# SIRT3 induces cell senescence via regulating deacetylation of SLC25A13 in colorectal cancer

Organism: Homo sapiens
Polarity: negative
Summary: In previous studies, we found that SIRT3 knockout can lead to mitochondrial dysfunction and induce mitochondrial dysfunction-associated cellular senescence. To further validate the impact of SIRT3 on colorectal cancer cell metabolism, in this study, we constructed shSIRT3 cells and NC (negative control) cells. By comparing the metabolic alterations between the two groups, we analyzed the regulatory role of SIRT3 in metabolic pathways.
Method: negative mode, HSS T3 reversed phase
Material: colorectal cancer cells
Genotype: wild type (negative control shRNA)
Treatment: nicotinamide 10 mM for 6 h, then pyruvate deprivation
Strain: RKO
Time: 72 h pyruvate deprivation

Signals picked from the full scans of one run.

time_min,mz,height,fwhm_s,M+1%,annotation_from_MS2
2.02,328.057,1.3e7,23,-,
2.02,96.958,2.9e6,6,-,
2.02,404.052,2.2e6,19,15,
2.04,90.026,2.5e6,15,-,
2.06,87.007,5.3e6,11,4,
2.07,306.075,2.1e8,15,11,
2.07,613.158,1.1e7,8,27,
2.07,635.140,4.6e6,12,27,
2.07,338.065,4.6e6,15,12,
2.07,272.088,2.8e6,14,-,
2.07,666.069,2.4e6,11,46,
2.09,231.061,3.8e6,11,8,
2.12,88.986,1.8e7,12,-,
2.16,135.029,6.2e6,4,-,
2.22,89.022,6.7e7,11,-,
2.22,87.007,4.9e6,17,-,
2.24,197.806,8.2e6,12,2,
2.24,195.809,6.4e6,12,2,
2.25,96.958,2.5e6,12,-,
2.29,88.986,1.6e7,10,-,
2.30,135.029,1.2e8,6,5,
2.30,96.958,2.5e6,12,-,
2.32,346.054,1.2e7,15,10,
2.39,191.018,5.8e6,12,6,
2.40,88.986,1.8e7,8,-,
2.40,92.023,3.4e6,9,-,
2.45,96.968,4.4e6,9,-,
2.47,288.876,2.8e6,34,7,
2.48,135.029,1.9e8,11,6,
2.48,87.007,4.9e6,9,-,
2.48,92.023,4.5e6,5,-,
2.50,203.017,2.4e6,28,9,
2.57,129.037,3.7e6,13,-,
2.57,196.021,2.3e6,16,8,
2.60,128.033,6.6e7,16,5,
2.62,135.029,2.4e8,10,5,
2.62,264.073,1.0e7,12,11,
2.62,628.053,7.7e6,80,-,
2.62,92.023,5.4e6,11,6,
2.62,171.006,4.4e6,25,7,
2.62,136.026,3.5e6,16,-,
2.63,658.983,3.2e6,91,-,
2.63,160.060,3.1e6,16,6,
2.65,115.002,5.8e6,11,5,
2.70,288.119,2.5e6,14,13,
2.75,197.806,4.2e6,10,3,
2.75,96.968,3.8e6,14,-,
2.75,195.809,3.5e6,8,3,
2.85,362.049,1.1e7,22,-,
2.86,96.968,2.9e6,20,-,
2.93,89.023,4.6e7,20,-,
3.00,117.017,3.7e7,20,5,
3.10,89.023,4.6e7,16,3,
3.11,88.986,1.9e7,23,-,
3.11,188.055,3.4e6,14,9,
3.13,606.072,1.3e8,85,20,
3.20,96.968,3.0e6,7,-,
3.25,130.085,2.3e6,25,-,
3.28,89.023,3.8e7,7,-,
3.31,112.984,2.6e6,15,-,
3.31,323.027,2.2e6,32,-,
3.39,88.986,2.1e7,12,-,
3.39,111.018,3.2e6,19,-,
3.41,180.065,1.0e7,14,10,
3.41,112.984,2.5e6,4,3,
3.43,306.057,1.3e7,29,11,
3.48,130.049,6.0e6,27,6,
3.51,112.984,2.7e6,5,-,
3.58,111.018,3.5e6,7,-,
3.59,197.806,5.9e6,95,2,
3.71,89.023,3.5e7,16,-,
3.74,87.007,5.5e6,181,-,
3.79,89.023,4.0e7,17,-,
3.79,111.018,3.4e6,15,-,
3.84,88.986,1.8e7,15,-,
3.86,611.142,1.0e7,17,24,
3.91,195.809,4.6e6,95,-,
3.91,199.803,2.7e6,95,-,
3.99,289.067,3.9e7,21,11,
3.99,279.038,1.2e7,24,10,
3.99,333.056,2.3e6,21,13,
4.01,243.061,6.7e7,22,10,
4.01,403.902,3.4e6,25,11,
4.01,387.983,2.8e6,23,13,
4.01,367.925,2.1e6,29,10,
4.04,88.986,2.0e7,11,-,
4.14,96.968,2.3e6,17,-,
4.16,89.023,2.5e7,5,-,
4.21,112.984,2.6e6,110,-,
4.23,89.023,3.2e7,11,-,
4.28,88.986,2.0e7,15,-,
4.33,96.968,2.3e6,17,-,
4.51,88.986,2.0e7,7,-,
4.59,318.075,2.6e6,19,-,
4.61,88.986,2.0e7,3,-,
4.63,89.023,3.0e7,12,-,
4.63,88.986,1.9e7,21,-,
4.66,96.968,2.2e6,7,-,
4.76,96.968,2.2e6,13,-,
4.98,89.023,2.6e7,6,-,
5.03,88.986,2.0e7,10,-,
5.39,88.986,1.9e7,6,-,
5.44,88.986,2.2e7,5,-,
5.47,633.124,3.2e6,22,-,
5.47,306.075,3.0e6,16,12,
5.47,664.053,2.8e6,23,58,
5.49,611.142,8.4e7,17,25,
5.49,338.065,2.7e6,15,10,
5.76,89.023,2.4e7,6,-,
5.76,197.806,3.3e6,100,-,
5.79,89.023,2.8e7,24,-,
5.86,88.986,2.2e7,17,-,
5.93,89.023,2.4e7,12,-,
5.98,88.986,2.4e7,6,-,
6.03,195.809,2.6e6,100,-,
6.16,88.986,2.2e7,6,-,
6.18,282.083,5.9e6,19,11,
6.20,88.986,2.3e7,6,-,
6.21,101.023,2.1e6,12,-,
6.23,88.986,2.5e7,4,-,
6.35,89.023,2.7e7,8,-,
6.35,101.023,2.2e6,16,-,
6.43,89.023,2.0e7,4,-,
6.49,88.986,2.4e7,16,-,
6.55,88.986,2.5e7,15,-,
6.57,89.023,2.2e7,13,-,
6.81,88.986,2.2e7,4,-,
6.89,89.023,1.8e7,6,-,
7.03,88.986,2.7e7,13,-,
7.03,101.023,2.2e6,22,-,
7.13,89.023,2.4e7,29,-,
7.18,88.986,2.4e7,10,-,
7.18,378.096,2.6e6,24,15,
7.30,88.986,2.4e7,9,-,
7.33,101.023,2.2e6,15,-,
7.47,112.984,5.4e6,36,2,
7.52,88.986,2.5e7,10,-,
7.52,89.023,1.9e7,19,-,
7.69,96.968,3.0e6,29,-,
7.74,88.986,2.8e7,10,-,
7.82,88.986,3.0e7,7,-,
7.84,207.930,4.4e6,274,-,
7.84,197.806,3.7e6,29,3,
7.84,195.809,2.6e6,29,-,
7.89,87.007,4.1e6,33,-,
7.96,89.023,2.3e7,5,-,
8.01,235.925,6.4e6,133,-,
8.04,88.986,3.1e7,12,2,
8.04,579.025,4.2e6,13,-,Uridine 5'-diphosphoglucuronic acid; C15H22N2O18P2 [M-H]-
8.07,267.072,3.1e8,5,11,
8.07,282.083,1.3e8,5,10,
8.07,89.023,2.4e7,15,-,
8.07,818.243,1.2e7,4,42,
8.07,135.029,9.2e6,5,5,
8.07,596.168,8.9e6,4,22,
8.07,346.054,7.9e6,6,9,C10H13N5O7P-
8.07,337.043,6.8e6,5,12,
8.07,128.033,6.3e6,177,-,
8.07,251.077,6.0e6,4,8,
8.07,330.068,4.6e6,4,12,
8.07,303.049,4.0e6,4,10,
8.07,268.069,3.6e6,4,-,
8.07,150.040,3.1e6,4,-,
8.07,345.078,2.5e6,4,-,
8.09,550.163,4.4e7,4,22,
8.09,535.152,3.8e7,4,23,C20H23N8O10-
8.09,611.179,1.2e7,4,26,C21H27N10O12-
8.09,283.067,1.2e7,4,11,
8.09,565.173,1.1e7,4,21,C20H25N10O10-
8.09,328.088,8.9e6,4,14,C11H14N5O7-
8.09,306.075,8.7e6,5,11,
8.09,833.254,7.1e6,4,-,
8.09,601.150,3.2e6,4,-,
8.09,464.096,3.1e6,4,15,
8.09,586.140,2.9e6,4,-,
8.09,318.060,2.7e6,4,-,
8.09,362.049,2.2e6,4,-,
8.10,296.099,5.6e6,4,-,
8.10,457.156,5.3e6,4,-,C18H25N4O10-
8.10,134.045,2.3e6,90,-,C4H8NO4-
8.12,348.086,1.2e7,5,12,
8.12,392.112,1.1e7,4,14,
8.12,281.088,1.0e7,4,-,
8.12,257.077,9.2e6,4,13,
8.12,245.113,7.4e6,9,13,
8.12,200.055,6.0e6,5,-,
8.12,531.138,3.9e6,4,21,
8.12,432.106,3.8e6,4,20,
8.12,309.111,3.1e6,4,-,
8.12,376.117,2.4e6,5,-,
8.12,232.081,2.3e6,5,-,
8.12,100.002,2.2e6,18,-,
8.13,662.155,1.8e7,4,24,
8.13,378.132,1.0e7,4,15,
8.13,376.079,4.0e6,6,13,
8.13,406.090,2.5e6,6,-,
8.13,214.071,2.3e6,5,-,
8.15,164.070,2.6e7,4,10,
8.15,303.082,1.6e7,4,10,
8.15,320.072,1.4e7,4,10,
